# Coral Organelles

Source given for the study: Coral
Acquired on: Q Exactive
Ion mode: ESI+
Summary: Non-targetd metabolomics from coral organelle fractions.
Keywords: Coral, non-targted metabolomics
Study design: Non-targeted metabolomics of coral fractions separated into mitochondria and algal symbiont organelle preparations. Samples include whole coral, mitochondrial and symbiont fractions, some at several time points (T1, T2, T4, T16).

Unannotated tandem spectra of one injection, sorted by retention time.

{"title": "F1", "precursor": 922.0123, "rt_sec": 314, "msms": [[112.0783, 34], [165.1265, 33], [181.0993, 36], [249.1860, 36], [512.9245, 35], [629.3395, 34], [677.9594, 33], [790.0139, 36], [808.0315, 40], [922.0168, 1000]]}

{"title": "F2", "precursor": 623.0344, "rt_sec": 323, "msms": [[331.9540, 134], [393.9712, 235], [413.9755, 162], [415.9714, 145], [455.9868, 210], [475.9941, 229], [477.9894, 412], [540.0055, 1000], [558.0162, 350], [623.0308, 928]]}

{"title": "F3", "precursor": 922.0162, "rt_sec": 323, "msms": [[190.9569, 50], [195.9562, 30], [292.8954, 31], [311.1231, 54], [341.1248, 170], [342.1373, 33], [359.1355, 44], [421.0795, 29], [593.2585, 29], [922.0137, 1000]]}

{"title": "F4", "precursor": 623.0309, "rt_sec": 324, "msms": [[393.9749, 215], [413.9818, 128], [415.9793, 130], [455.9928, 192], [475.9986, 225], [477.9954, 389], [540.0115, 984], [541.0155, 128], [558.0223, 312], [623.0367, 1000]]}

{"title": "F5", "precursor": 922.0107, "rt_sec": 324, "msms": [[190.9519, 93], [208.9550, 40], [213.9620, 40], [323.1192, 47], [341.1294, 165], [342.1247, 38], [359.1408, 94], [383.1569, 37], [509.3195, 35], [922.0106, 1000]]}

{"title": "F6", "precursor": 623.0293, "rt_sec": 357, "msms": [[393.9683, 303], [413.9759, 178], [415.9691, 130], [455.9872, 208], [475.9924, 238], [477.9882, 418], [540.0056, 1000], [541.0090, 128], [558.0151, 349], [623.0316, 919]]}

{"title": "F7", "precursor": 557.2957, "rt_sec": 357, "msms": [[95.0869, 112], [109.1043, 173], [123.1171, 108], [219.1007, 71], [239.2355, 643], [240.2384, 114], [257.2518, 216], [313.2717, 1000], [314.2812, 197], [496.8120, 74]]}

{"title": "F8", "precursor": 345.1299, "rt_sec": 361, "msms": [[148.9883, 30], [149.0236, 755], [150.0268, 104], [191.1809, 33], [243.0596, 29], [245.0746, 59], [246.0860, 27], [303.0811, 1000], [304.0862, 178], [345.1323, 127]]}

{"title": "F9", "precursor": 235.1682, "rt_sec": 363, "msms": [[108.0526, 31], [123.0428, 43], [135.0757, 33], [163.0808, 44], [179.1060, 1000], [180.1078, 108], [206.1088, 30], [219.1410, 47], [219.1824, 29], [235.1665, 796]]}

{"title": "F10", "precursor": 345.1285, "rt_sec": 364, "msms": [[105.0345, 1000], [106.0395, 65], [149.0292, 122], [150.0284, 66], [163.0754, 673], [163.1492, 69], [164.0791, 121], [179.1053, 69], [195.0821, 55], [303.0725, 79]]}

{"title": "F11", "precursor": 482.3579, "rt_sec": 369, "msms": [[98.9830, 43], [104.1065, 731], [105.1147, 49], [125.0007, 214], [166.0593, 38], [173.1006, 27], [184.0716, 1000], [185.0716, 81], [240.1079, 29], [482.3625, 181]]}

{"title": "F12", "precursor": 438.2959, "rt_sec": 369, "msms": [[98.9788, 45], [154.9901, 76], [192.9226, 55], [266.2820, 1000], [267.2874, 220], [284.2934, 305], [285.3047, 46], [289.1636, 47], [364.2665, 53], [365.2600, 45]]}

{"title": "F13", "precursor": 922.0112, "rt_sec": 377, "msms": [[102.0591, 43], [109.0656, 61], [360.2216, 54], [365.1368, 173], [366.1673, 52], [435.0327, 50], [494.7876, 48], [653.2383, 45], [685.3411, 44], [922.0112, 1000]]}

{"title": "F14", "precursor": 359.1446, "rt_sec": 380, "msms": [[105.0346, 244], [111.0702, 55], [123.0766, 50], [163.0758, 156], [164.0763, 56], [213.1606, 48], [275.1559, 64], [303.0880, 215], [315.1783, 53], [359.1492, 1000]]}

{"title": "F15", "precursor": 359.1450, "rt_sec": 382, "msms": [[149.0233, 165], [150.0261, 22], [241.0006, 6], [245.0787, 16], [271.0815, 7], [297.0624, 13], [298.0626, 6], [303.0820, 198], [304.0813, 19], [359.1449, 1000]]}

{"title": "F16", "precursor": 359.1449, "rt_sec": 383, "msms": [[105.0321, 8], [149.0242, 205], [245.0755, 37], [247.0175, 15], [253.0732, 8], [297.0564, 16], [301.1234, 8], [303.0833, 218], [304.0906, 24], [359.1449, 1000]]}

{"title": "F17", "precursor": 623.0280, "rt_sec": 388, "msms": [[331.9495, 131], [393.9670, 211], [413.9723, 150], [415.9732, 130], [455.9842, 209], [475.9909, 247], [477.9866, 352], [540.0038, 982], [558.0135, 326], [623.0313, 1000]]}

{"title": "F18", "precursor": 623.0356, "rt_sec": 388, "msms": [[331.9518, 161], [393.9688, 215], [413.9748, 161], [455.9858, 200], [475.9911, 201], [477.9880, 402], [540.0051, 1000], [541.0098, 152], [558.0148, 371], [623.0314, 892]]}

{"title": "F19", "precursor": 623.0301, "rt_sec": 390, "msms": [[331.9543, 141], [393.9740, 228], [413.9808, 132], [455.9883, 216], [475.9951, 244], [477.9913, 345], [540.0100, 1000], [541.0127, 131], [558.0198, 398], [623.0372, 884]]}

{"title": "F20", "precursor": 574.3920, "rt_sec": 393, "msms": [[104.1070, 435], [105.1110, 60], [132.1031, 171], [134.1077, 81], [251.1586, 67], [312.8510, 64], [335.2209, 61], [389.2242, 74], [530.3986, 65], [574.3932, 1000]]}

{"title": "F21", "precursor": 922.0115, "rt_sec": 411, "msms": [[136.0071, 75], [184.0753, 73], [194.1084, 69], [299.1068, 69], [301.0959, 62], [301.1428, 211], [405.1941, 69], [425.2641, 79], [693.9280, 69], [922.0126, 1000]]}

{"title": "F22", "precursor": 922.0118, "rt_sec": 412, "msms": [[205.1611, 58], [218.0781, 45], [295.1599, 45], [301.1485, 122], [311.2294, 50], [351.1405, 52], [385.0552, 53], [790.0090, 60], [823.0784, 45], [922.0128, 1000]]}

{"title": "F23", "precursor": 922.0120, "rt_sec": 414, "msms": [[104.1058, 63], [184.0717, 105], [229.0083, 74], [301.1422, 213], [457.9115, 65], [516.9133, 64], [585.7275, 56], [627.5641, 58], [698.7310, 61], [922.0117, 1000]]}

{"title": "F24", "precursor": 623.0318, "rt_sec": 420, "msms": [[331.9535, 107], [393.9700, 194], [413.9766, 180], [415.9719, 132], [455.9864, 195], [475.9925, 228], [477.9878, 335], [540.0063, 1000], [558.0159, 367], [623.0324, 923]]}

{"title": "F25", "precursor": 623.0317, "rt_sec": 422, "msms": [[393.9682, 230], [413.9784, 123], [415.9720, 152], [455.9864, 194], [475.9916, 204], [477.9893, 335], [540.0056, 941], [541.0057, 121], [558.0176, 317], [623.0323, 1000]]}

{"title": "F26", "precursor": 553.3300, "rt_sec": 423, "msms": [[157.1000, 660], [169.1018, 628], [173.1317, 623], [181.1009, 625], [195.1164, 629], [196.1230, 774], [197.1319, 761], [209.1305, 776], [211.1476, 1000], [223.1480, 694]]}

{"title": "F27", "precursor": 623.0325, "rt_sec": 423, "msms": [[331.9529, 128], [393.9704, 201], [415.9720, 129], [455.9854, 217], [475.9940, 265], [477.9890, 389], [540.0060, 1000], [541.0029, 122], [558.0159, 307], [623.0334, 942]]}

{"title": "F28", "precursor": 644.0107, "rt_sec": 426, "msms": [[104.1080, 1000], [131.0863, 83], [132.1003, 358], [163.1059, 83], [237.1559, 83], [254.9990, 92], [277.1070, 97], [335.1651, 111], [349.2160, 92], [359.1358, 122]]}

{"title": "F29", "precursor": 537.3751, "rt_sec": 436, "msms": [[151.1150, 34], [217.0387, 33], [226.0195, 36], [270.0616, 35], [282.2692, 33], [333.2433, 32], [367.2226, 33], [371.2069, 33], [375.3130, 32], [537.3759, 1000]]}

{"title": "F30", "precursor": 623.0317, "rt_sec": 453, "msms": [[393.9699, 338], [413.9747, 180], [415.9723, 137], [455.9873, 219], [475.9917, 279], [477.9885, 395], [540.0051, 1000], [541.0089, 114], [558.0162, 365], [623.0320, 754]]}

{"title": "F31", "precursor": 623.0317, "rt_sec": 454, "msms": [[331.9529, 133], [393.9696, 228], [413.9752, 163], [455.9829, 173], [475.9931, 234], [477.9862, 395], [540.0063, 1000], [541.0089, 150], [558.0154, 332], [623.0308, 841]]}

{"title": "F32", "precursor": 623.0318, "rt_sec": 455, "msms": [[331.9536, 135], [393.9696, 238], [413.9750, 194], [415.9725, 203], [455.9883, 190], [475.9941, 234], [477.9889, 445], [540.0053, 1000], [558.0167, 343], [623.0340, 894]]}

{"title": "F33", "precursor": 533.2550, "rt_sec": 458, "msms": [[486.1966, 66], [487.2424, 64], [489.2598, 48], [490.2626, 45], [500.2208, 89], [501.2261, 51], [505.2539, 66], [515.2427, 1000], [516.2454, 349], [533.2539, 675]]}

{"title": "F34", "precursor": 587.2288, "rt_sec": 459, "msms": [[455.2231, 208], [456.2285, 105], [481.2026, 126], [483.2139, 164], [485.2091, 104], [511.2083, 345], [527.2040, 137], [528.2018, 112], [543.2341, 180], [587.2212, 1000]]}

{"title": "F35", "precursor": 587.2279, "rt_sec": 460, "msms": [[156.0898, 96], [483.2162, 122], [484.2361, 117], [511.2164, 206], [527.1995, 179], [543.2374, 273], [544.2309, 102], [558.0128, 189], [585.3818, 93], [587.2264, 1000]]}

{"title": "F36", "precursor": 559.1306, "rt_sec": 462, "msms": [[223.0639, 103], [225.0465, 195], [226.0441, 62], [227.0346, 113], [288.0089, 69], [299.0639, 65], [301.0514, 106], [357.0571, 55], [358.0644, 109], [559.1310, 1000]]}

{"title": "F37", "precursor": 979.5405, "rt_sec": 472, "msms": [[331.2274, 12], [405.1334, 21], [515.2623, 10], [677.3159, 100], [678.3163, 48], [705.3487, 74], [706.3466, 34], [817.4854, 22], [818.4924, 12], [979.5419, 1000]]}

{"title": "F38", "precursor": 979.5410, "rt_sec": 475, "msms": [[331.2210, 19], [359.2588, 19], [405.1368, 24], [677.3190, 178], [678.3228, 37], [679.3276, 25], [705.3540, 132], [706.3616, 33], [818.4795, 23], [979.5554, 1000]]}

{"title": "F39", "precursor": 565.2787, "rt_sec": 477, "msms": [[149.0271, 45], [222.1419, 44], [310.3222, 90], [508.2617, 45], [515.2528, 54], [533.2487, 78], [537.2456, 74], [548.2526, 48], [563.2681, 53], [565.2822, 1000]]}

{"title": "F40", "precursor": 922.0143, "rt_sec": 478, "msms": [[243.0564, 54], [301.1421, 58], [339.1345, 55], [342.7701, 82], [478.9731, 63], [598.0339, 69], [922.0125, 1000]]}

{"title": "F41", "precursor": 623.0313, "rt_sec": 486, "msms": [[289.9417, 122], [393.9695, 249], [413.9747, 183], [415.9726, 133], [455.9853, 224], [475.9926, 270], [477.9878, 401], [540.0063, 1000], [558.0165, 337], [623.0316, 854]]}

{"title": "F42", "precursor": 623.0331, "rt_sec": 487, "msms": [[331.9538, 145], [393.9672, 243], [413.9762, 195], [415.9706, 196], [455.9851, 225], [475.9936, 245], [477.9881, 377], [540.0053, 1000], [558.0161, 368], [623.0321, 855]]}

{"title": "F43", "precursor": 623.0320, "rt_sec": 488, "msms": [[393.9689, 248], [413.9751, 153], [415.9712, 169], [455.9856, 188], [475.9933, 258], [477.9870, 429], [540.0056, 1000], [541.0068, 161], [558.0170, 331], [623.0334, 870]]}

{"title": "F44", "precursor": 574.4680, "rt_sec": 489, "msms": [[104.0795, 42], [104.1083, 708], [105.1093, 179], [132.1015, 311], [159.1114, 49], [183.1225, 42], [265.0958, 45], [293.8762, 47], [367.3652, 56], [574.4634, 1000]]}

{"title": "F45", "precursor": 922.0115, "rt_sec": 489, "msms": [[282.8197, 53], [284.8100, 73], [312.8948, 45], [485.2173, 47], [504.3436, 52], [586.4246, 48], [789.9896, 71], [922.0128, 1000]]}

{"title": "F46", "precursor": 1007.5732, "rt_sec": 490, "msms": [[109.1007, 18], [183.1228, 20], [359.2510, 64], [365.1117, 22], [705.3431, 260], [706.3530, 103], [707.3455, 28], [845.5162, 23], [846.5282, 38], [1007.5734, 1000]]}

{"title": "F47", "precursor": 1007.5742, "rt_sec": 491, "msms": [[159.1221, 32], [333.2428, 69], [679.3212, 53], [705.2825, 32], [705.3434, 127], [706.3380, 48], [731.3687, 85], [732.3651, 61], [845.5079, 42], [1007.5782, 1000]]}

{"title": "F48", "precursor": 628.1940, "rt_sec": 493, "msms": [[223.0630, 911], [225.0420, 778], [285.0089, 932], [286.0038, 254], [299.0612, 1000], [300.0558, 242], [355.0692, 839], [356.0717, 315], [357.0638, 310], [359.0234, 431]]}

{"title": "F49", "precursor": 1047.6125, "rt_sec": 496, "msms": [[205.1037, 72], [285.2498, 123], [288.2333, 74], [414.2694, 58], [474.9654, 66], [522.4131, 58], [522.4548, 139], [527.0491, 62], [543.3571, 72], [1047.6074, 1000]]}

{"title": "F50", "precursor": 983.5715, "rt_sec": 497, "msms": [[335.2611, 29], [681.3453, 120], [682.3516, 47], [705.2885, 29], [705.3552, 57], [706.3090, 38], [821.5021, 30], [981.5181, 28], [981.5760, 46], [983.5822, 1000]]}

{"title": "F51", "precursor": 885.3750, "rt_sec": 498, "msms": [[119.0858, 1000], [455.1027, 123], [649.2059, 351], [650.2090, 164], [689.2382, 374], [690.2444, 126], [767.2907, 405], [768.2932, 203], [807.3242, 287], [885.3710, 515]]}

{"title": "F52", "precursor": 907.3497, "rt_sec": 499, "msms": [[173.0942, 39], [176.0577, 41], [227.0879, 40], [275.1552, 41], [312.1985, 42], [484.6567, 49], [503.0584, 47], [546.6428, 41], [768.2520, 41], [907.3497, 1000]]}

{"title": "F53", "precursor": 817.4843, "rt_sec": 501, "msms": [[127.0399, 8], [185.0441, 8], [243.0849, 32], [359.2587, 8], [515.2653, 242], [516.2686, 82], [517.2678, 12], [543.2968, 195], [544.2991, 59], [817.4935, 1000]]}

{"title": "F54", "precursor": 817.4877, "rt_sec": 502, "msms": [[185.0405, 10], [243.0827, 36], [331.2227, 8], [359.2599, 10], [515.2602, 252], [516.2646, 67], [517.2703, 11], [543.2919, 203], [544.2949, 69], [817.4863, 1000]]}

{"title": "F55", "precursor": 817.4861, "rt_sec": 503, "msms": [[105.0715, 17], [127.0417, 14], [145.1004, 17], [243.0839, 44], [359.2622, 19], [515.2609, 400], [516.2650, 112], [543.2960, 298], [544.2969, 68], [817.4880, 1000]]}

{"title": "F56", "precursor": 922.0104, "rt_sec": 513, "msms": [[122.1043, 63], [132.9859, 62], [133.1006, 69], [184.0685, 64], [220.9782, 57], [284.8205, 200], [322.8342, 59], [357.0322, 75], [677.9608, 67], [922.0154, 1000]]}

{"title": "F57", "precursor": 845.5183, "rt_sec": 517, "msms": [[360.2692, 22], [517.2762, 88], [518.2807, 61], [521.3125, 22], [543.2938, 328], [544.2983, 119], [545.3138, 27], [569.3130, 51], [570.3161, 42], [845.5236, 1000]]}

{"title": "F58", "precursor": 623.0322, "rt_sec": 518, "msms": [[331.9525, 144], [393.9692, 265], [413.9767, 167], [415.9717, 149], [455.9857, 211], [475.9931, 251], [477.9876, 431], [540.0067, 1000], [558.0165, 323], [623.0324, 846]]}

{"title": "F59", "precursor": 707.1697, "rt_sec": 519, "msms": [[223.0627, 44], [285.0063, 43], [299.0598, 62], [301.0603, 49], [355.0709, 66], [356.0758, 59], [357.0699, 85], [359.0224, 51], [361.0237, 63], [707.1688, 1000]]}

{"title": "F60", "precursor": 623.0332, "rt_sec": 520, "msms": [[393.9707, 230], [413.9756, 160], [415.9718, 121], [455.9864, 204], [475.9942, 240], [477.9872, 386], [540.0054, 1000], [541.0090, 134], [558.0161, 311], [623.0322, 817]]}

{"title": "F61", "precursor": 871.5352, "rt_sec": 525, "msms": [[97.0268, 58], [149.0978, 55], [153.0796, 42], [359.2137, 45], [441.2950, 56], [543.2856, 117], [544.2814, 53], [569.2993, 245], [570.3066, 102], [871.5242, 1000]]}

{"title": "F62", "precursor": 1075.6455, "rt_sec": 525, "msms": [[163.0594, 655], [176.0753, 224], [272.1137, 233], [284.8260, 316], [311.2612, 425], [312.2544, 342], [313.2695, 1000], [314.2895, 351], [381.2985, 320], [441.2971, 348]]}

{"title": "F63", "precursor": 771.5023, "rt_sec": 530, "msms": [[157.0074, 151], [161.1450, 172], [184.0714, 452], [184.9814, 141], [201.0806, 120], [211.0741, 120], [468.3292, 113], [469.2795, 384], [543.2900, 164], [771.5060, 1000]]}

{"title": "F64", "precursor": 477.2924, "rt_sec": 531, "msms": [[147.1166, 119], [177.0135, 41], [253.0416, 1000], [254.0453, 139], [271.0523, 73], [309.1030, 521], [310.1056, 68], [327.1159, 39], [365.1674, 185], [366.1612, 40]]}

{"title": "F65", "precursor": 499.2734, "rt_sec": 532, "msms": [[123.1128, 23], [139.0706, 16], [162.9043, 35], [165.9028, 16], [246.0114, 18], [253.0401, 16], [271.0587, 17], [321.1921, 17], [497.3944, 1000], [499.2696, 266]]}

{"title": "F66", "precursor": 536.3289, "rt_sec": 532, "msms": [[147.1160, 106], [253.0414, 896], [254.0447, 120], [282.2779, 156], [309.1033, 1000], [310.1086, 212], [365.1681, 849], [366.1710, 164], [383.1809, 60], [421.2284, 95]]}

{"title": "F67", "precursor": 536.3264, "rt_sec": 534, "msms": [[253.0419, 748], [254.0461, 193], [271.0495, 100], [281.2902, 294], [282.2479, 127], [282.2765, 374], [309.1027, 1000], [365.1696, 622], [366.1654, 93], [381.7948, 104]]}

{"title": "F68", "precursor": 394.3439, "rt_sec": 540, "msms": [[121.1007, 37], [134.0951, 39], [153.0938, 38], [155.0121, 39], [182.8886, 31], [251.1734, 54], [322.2512, 185], [323.2639, 98], [367.1241, 35], [394.3438, 1000]]}

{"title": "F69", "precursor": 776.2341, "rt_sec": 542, "msms": [[223.0641, 392], [225.0426, 198], [285.0068, 303], [299.0620, 598], [355.0685, 1000], [356.0701, 287], [359.0243, 443], [360.0251, 190], [371.1011, 329], [429.0924, 180]]}

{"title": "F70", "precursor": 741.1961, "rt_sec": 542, "msms": [[167.0550, 473], [225.0439, 188], [239.0947, 362], [299.0594, 1000], [300.0595, 216], [301.0573, 173], [344.9749, 148], [359.0262, 451], [360.0262, 199], [415.0385, 213]]}

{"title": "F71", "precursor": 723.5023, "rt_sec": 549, "msms": [[115.0441, 54], [190.9000, 53], [229.2152, 61], [285.2391, 51], [469.2815, 278], [470.2779, 83], [495.2762, 63], [495.2985, 74], [496.3081, 53], [723.5076, 1000]]}

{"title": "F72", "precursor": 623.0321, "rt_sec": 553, "msms": [[331.9554, 163], [393.9710, 268], [413.9771, 213], [415.9712, 165], [455.9875, 261], [475.9967, 308], [477.9866, 391], [540.0059, 1000], [558.0179, 293], [623.0318, 932]]}

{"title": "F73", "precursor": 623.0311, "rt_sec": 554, "msms": [[393.9698, 259], [413.9758, 220], [415.9728, 183], [455.9852, 224], [475.9939, 283], [477.9908, 449], [540.0048, 1000], [541.0083, 186], [558.0161, 368], [623.0321, 993]]}

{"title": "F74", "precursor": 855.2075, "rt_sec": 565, "msms": [[223.0651, 170], [285.0107, 122], [299.0555, 171], [300.0546, 92], [355.0673, 371], [356.0724, 151], [357.0692, 200], [359.0190, 143], [360.0334, 94], [855.2059, 1000]]}

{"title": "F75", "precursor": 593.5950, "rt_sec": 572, "msms": [[235.0975, 50], [284.1617, 54], [301.0755, 43], [309.3217, 89], [310.3099, 1000], [311.3100, 228], [327.3319, 156], [328.3443, 68], [338.3398, 48], [425.2046, 43]]}

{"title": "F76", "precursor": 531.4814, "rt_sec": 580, "msms": [[194.1058, 53], [297.1349, 50], [377.7891, 63], [406.7850, 60], [487.3977, 51], [531.4871, 1000]]}

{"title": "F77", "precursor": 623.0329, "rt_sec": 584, "msms": [[393.9738, 184], [413.9734, 162], [415.9761, 168], [455.9858, 226], [475.9993, 317], [477.9881, 446], [540.0077, 1000], [541.0034, 191], [558.0126, 353], [623.0333, 907]]}

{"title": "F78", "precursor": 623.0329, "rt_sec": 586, "msms": [[393.9675, 306], [413.9757, 161], [415.9709, 137], [455.9834, 210], [475.9933, 263], [477.9900, 364], [540.0047, 1000], [541.0060, 136], [558.0148, 319], [623.0328, 796]]}

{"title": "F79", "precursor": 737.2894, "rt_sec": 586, "msms": [[152.0969, 62], [163.1137, 82], [171.0625, 62], [355.0673, 68], [457.2567, 185], [568.2734, 60], [569.3821, 1000], [570.3823, 459], [571.3921, 122], [735.4868, 73]]}

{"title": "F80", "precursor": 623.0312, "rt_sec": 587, "msms": [[393.9691, 267], [413.9777, 156], [415.9762, 189], [455.9813, 201], [475.9937, 283], [477.9854, 384], [540.0042, 1000], [541.0175, 143], [558.0174, 240], [623.0305, 756]]}

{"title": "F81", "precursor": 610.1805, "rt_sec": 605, "msms": [[167.0518, 288], [221.0844, 181], [239.0935, 661], [285.0096, 690], [299.0591, 842], [303.0198, 195], [344.9700, 227], [355.0662, 1000], [356.0714, 335], [357.0618, 224]]}

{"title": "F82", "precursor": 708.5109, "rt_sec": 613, "msms": [[439.1993, 209], [440.1956, 110], [495.2680, 1000], [496.2686, 363], [551.3248, 940], [552.3248, 352], [607.3871, 725], [608.3959, 517], [663.4526, 364], [664.4548, 194]]}

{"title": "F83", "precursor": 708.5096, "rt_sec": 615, "msms": [[439.2033, 189], [495.2635, 1000], [496.2680, 302], [551.3267, 959], [552.3309, 394], [607.3892, 804], [608.3923, 364], [609.3915, 54], [663.4520, 454], [664.4542, 225]]}

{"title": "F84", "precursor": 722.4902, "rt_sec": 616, "msms": [[216.9181, 35], [495.2659, 257], [496.2705, 88], [551.3297, 194], [552.3362, 77], [607.3939, 117], [608.3911, 54], [663.4667, 44], [685.4340, 1000], [686.4392, 53]]}

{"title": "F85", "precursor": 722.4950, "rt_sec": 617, "msms": [[216.9239, 54], [251.0974, 53], [439.2105, 92], [495.2595, 92], [496.2591, 75], [551.3215, 150], [552.3218, 66], [607.3881, 250], [608.3890, 89], [685.4368, 1000]]}

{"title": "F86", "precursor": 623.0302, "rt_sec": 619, "msms": [[290.9240, 270], [331.9475, 398], [393.9684, 223], [415.9639, 197], [475.9918, 227], [477.9848, 450], [540.0015, 679], [541.0101, 188], [558.0168, 207], [623.0361, 1000]]}

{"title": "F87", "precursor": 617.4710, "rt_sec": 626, "msms": [[205.0277, 53], [216.9257, 53], [218.9124, 43], [256.9700, 43], [262.9627, 47], [540.0032, 54], [559.5172, 1000], [560.5223, 205], [561.5264, 70], [615.5840, 211]]}

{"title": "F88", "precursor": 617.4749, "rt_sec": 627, "msms": [[226.9519, 71], [236.0175, 48], [250.9585, 52], [291.9366, 50], [311.1335, 55], [559.4586, 74], [559.5167, 1000], [560.5219, 501], [561.5358, 90], [615.6000, 185]]}

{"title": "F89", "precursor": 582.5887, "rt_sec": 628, "msms": [[281.2935, 168], [282.2784, 1000], [283.2454, 15], [283.2795, 156], [284.2863, 31], [299.3085, 362], [300.3084, 48], [310.3174, 27], [537.5339, 32], [538.5519, 20]]}

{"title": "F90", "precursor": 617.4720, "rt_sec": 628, "msms": [[101.0690, 75], [107.9692, 105], [176.0614, 95], [241.0000, 72], [301.9463, 74], [437.2997, 72], [559.5172, 1000], [560.5242, 527], [615.4797, 86], [615.5806, 244]]}

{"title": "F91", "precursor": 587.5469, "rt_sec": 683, "msms": [[149.1358, 51], [158.9982, 52], [162.0964, 47], [177.0486, 76], [180.1139, 49], [216.9213, 83], [226.9501, 103], [293.1130, 55], [558.0001, 50], [587.5466, 1000]]}

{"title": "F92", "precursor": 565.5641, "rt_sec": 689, "msms": [[158.9636, 208], [226.9515, 204], [281.2935, 124], [282.2771, 734], [283.2809, 199], [299.3088, 153], [310.3096, 1000], [311.3125, 142], [327.3323, 105], [328.3429, 109]]}

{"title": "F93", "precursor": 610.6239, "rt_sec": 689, "msms": [[226.9460, 150], [281.3028, 152], [282.2764, 833], [299.3079, 262], [309.3239, 196], [310.3084, 1000], [311.3020, 110], [327.3345, 136], [328.3412, 128], [565.5728, 177]]}

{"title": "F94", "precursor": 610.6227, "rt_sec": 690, "msms": [[281.2973, 260], [282.2792, 1000], [283.2779, 140], [299.3036, 275], [309.3266, 180], [310.3109, 819], [311.3135, 101], [327.3381, 241], [328.3386, 208], [565.5750, 92]]}

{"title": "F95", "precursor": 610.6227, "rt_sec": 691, "msms": [[226.9528, 63], [281.2926, 175], [282.2792, 1000], [283.2799, 186], [299.3009, 336], [300.3026, 103], [309.3250, 151], [310.3070, 895], [311.3105, 191], [327.3322, 271]]}

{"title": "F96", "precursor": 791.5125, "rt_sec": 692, "msms": [[158.9642, 426], [173.0144, 74], [176.0643, 75], [190.0451, 81], [226.9529, 167], [369.0021, 73], [379.1506, 73], [449.2901, 74], [587.5421, 1000], [588.5543, 513]]}

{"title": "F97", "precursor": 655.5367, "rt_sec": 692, "msms": [[226.9498, 99], [280.1283, 71], [281.1707, 58], [284.9646, 61], [329.2512, 64], [497.2585, 60], [587.5466, 1000], [588.5499, 379], [589.5493, 71], [590.5544, 100]]}

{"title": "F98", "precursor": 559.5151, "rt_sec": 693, "msms": [[127.0818, 64], [179.1054, 62], [184.8831, 57], [286.8975, 68], [289.0078, 77], [309.0160, 66], [327.1148, 58], [355.1928, 73], [432.1084, 58], [559.5125, 1000]]}

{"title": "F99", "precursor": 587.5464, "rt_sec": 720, "msms": [[132.1024, 76], [158.9649, 70], [175.0444, 96], [184.8879, 65], [184.9613, 66], [192.1323, 62], [286.9886, 106], [297.1384, 59], [482.2250, 59], [587.5469, 1000]]}

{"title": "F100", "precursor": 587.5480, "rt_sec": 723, "msms": [[158.9593, 81], [176.0692, 157], [216.9167, 70], [217.0789, 138], [285.0024, 70], [315.1900, 107], [350.9402, 81], [421.1898, 72], [585.5516, 70], [587.5442, 1000]]}

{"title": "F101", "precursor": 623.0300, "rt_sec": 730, "msms": [[289.9426, 115], [333.9513, 93], [393.9710, 165], [415.9720, 171], [455.9854, 143], [475.9896, 215], [477.9896, 279], [540.0059, 1000], [558.0206, 252], [623.0287, 597]]}

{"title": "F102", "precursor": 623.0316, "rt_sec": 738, "msms": [[331.9548, 120], [393.9682, 142], [413.9772, 121], [455.9850, 184], [475.9928, 240], [477.9891, 347], [540.0048, 1000], [541.0084, 125], [558.0154, 209], [623.0314, 825]]}

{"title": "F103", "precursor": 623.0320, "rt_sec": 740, "msms": [[331.9540, 109], [393.9688, 291], [413.9721, 171], [415.9718, 128], [455.9883, 183], [475.9933, 234], [477.9880, 334], [540.0051, 1000], [558.0166, 320], [623.0312, 925]]}

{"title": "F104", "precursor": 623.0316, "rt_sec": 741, "msms": [[331.9535, 113], [351.9570, 105], [393.9662, 226], [415.9707, 159], [455.9872, 187], [475.9929, 239], [477.9893, 327], [540.0063, 899], [558.0175, 313], [623.0317, 1000]]}

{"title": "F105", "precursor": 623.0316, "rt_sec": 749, "msms": [[331.9532, 116], [393.9701, 225], [413.9769, 150], [415.9712, 157], [455.9878, 176], [475.9928, 221], [477.9887, 402], [540.0062, 1000], [558.0158, 346], [623.0328, 821]]}

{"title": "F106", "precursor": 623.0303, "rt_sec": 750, "msms": [[331.9522, 123], [393.9693, 289], [413.9755, 155], [415.9740, 127], [455.9886, 211], [475.9960, 202], [477.9898, 373], [540.0083, 1000], [558.0197, 340], [623.0359, 824]]}

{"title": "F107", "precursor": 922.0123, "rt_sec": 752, "msms": [[230.8906, 57], [250.9270, 58], [301.1383, 56], [565.9564, 60], [621.9783, 59], [622.0251, 108], [630.6446, 60], [705.9856, 50], [872.2797, 49], [922.0062, 1000]]}

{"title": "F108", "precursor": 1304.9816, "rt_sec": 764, "msms": [[266.9073, 49], [622.0268, 35], [683.9478, 145], [685.9452, 47], [701.9622, 1000], [702.9695, 121], [703.9581, 387], [711.9554, 109], [724.9743, 42], [1304.9790, 178]]}

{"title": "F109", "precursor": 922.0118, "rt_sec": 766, "msms": [[178.9786, 51], [226.8914, 66], [246.8652, 67], [266.9082, 67], [282.8826, 82], [301.1359, 120], [302.1483, 55], [622.0278, 126], [739.9677, 45], [922.0088, 1000]]}

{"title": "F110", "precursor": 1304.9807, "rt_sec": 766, "msms": [[622.0213, 58], [683.9509, 138], [685.9467, 53], [701.9637, 1000], [702.9620, 148], [703.9602, 480], [704.9682, 84], [711.9600, 93], [713.9570, 42], [1304.9792, 119]]}

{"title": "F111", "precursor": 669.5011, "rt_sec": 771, "msms": [[248.9047, 25], [274.9329, 26], [352.9125, 26], [477.9885, 33], [540.0081, 104], [558.0291, 33], [602.0181, 121], [622.0281, 1000], [623.0375, 146], [624.0284, 33]]}

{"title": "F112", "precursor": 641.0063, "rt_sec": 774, "msms": [[323.8064, 127], [469.0608, 186], [512.6941, 144], [516.8204, 121], [539.9602, 140], [540.0074, 233], [586.6568, 119], [602.0283, 1000], [603.0161, 138], [622.0394, 169]]}

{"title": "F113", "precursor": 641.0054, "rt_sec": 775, "msms": [[181.7859, 115], [181.9707, 121], [340.0026, 161], [365.7951, 141], [456.0018, 146], [565.3348, 154], [582.0187, 163], [602.0258, 1000], [603.0439, 240], [622.0363, 154]]}

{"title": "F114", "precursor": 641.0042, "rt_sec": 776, "msms": [[336.8022, 90], [362.8198, 109], [485.5889, 93], [518.0021, 138], [542.7565, 111], [552.7988, 102], [575.8177, 121], [602.0220, 1000], [603.0259, 341], [640.9951, 181]]}

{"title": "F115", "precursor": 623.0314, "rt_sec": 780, "msms": [[331.9535, 131], [393.9700, 269], [413.9778, 162], [415.9719, 137], [455.9860, 213], [475.9934, 261], [477.9897, 402], [540.0058, 1000], [558.0156, 339], [623.0327, 869]]}

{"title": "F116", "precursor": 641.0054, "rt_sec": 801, "msms": [[164.9952, 54], [236.0343, 58], [454.0071, 56], [483.0919, 65], [522.0260, 64], [582.0156, 142], [601.9646, 116], [602.0245, 1000], [603.0377, 183], [641.0013, 124]]}

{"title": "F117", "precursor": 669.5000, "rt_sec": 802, "msms": [[311.9626, 51], [476.0190, 57], [520.0104, 49], [540.0063, 101], [541.0181, 59], [602.0241, 240], [603.0444, 57], [622.0323, 1000], [623.0283, 210], [624.0381, 66]]}

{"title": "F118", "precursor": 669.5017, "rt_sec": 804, "msms": [[306.9149, 34], [540.0055, 120], [602.0214, 208], [621.9608, 144], [622.0313, 1000], [623.0337, 247], [624.0329, 60], [640.9362, 35], [641.0128, 45], [653.5377, 37]]}
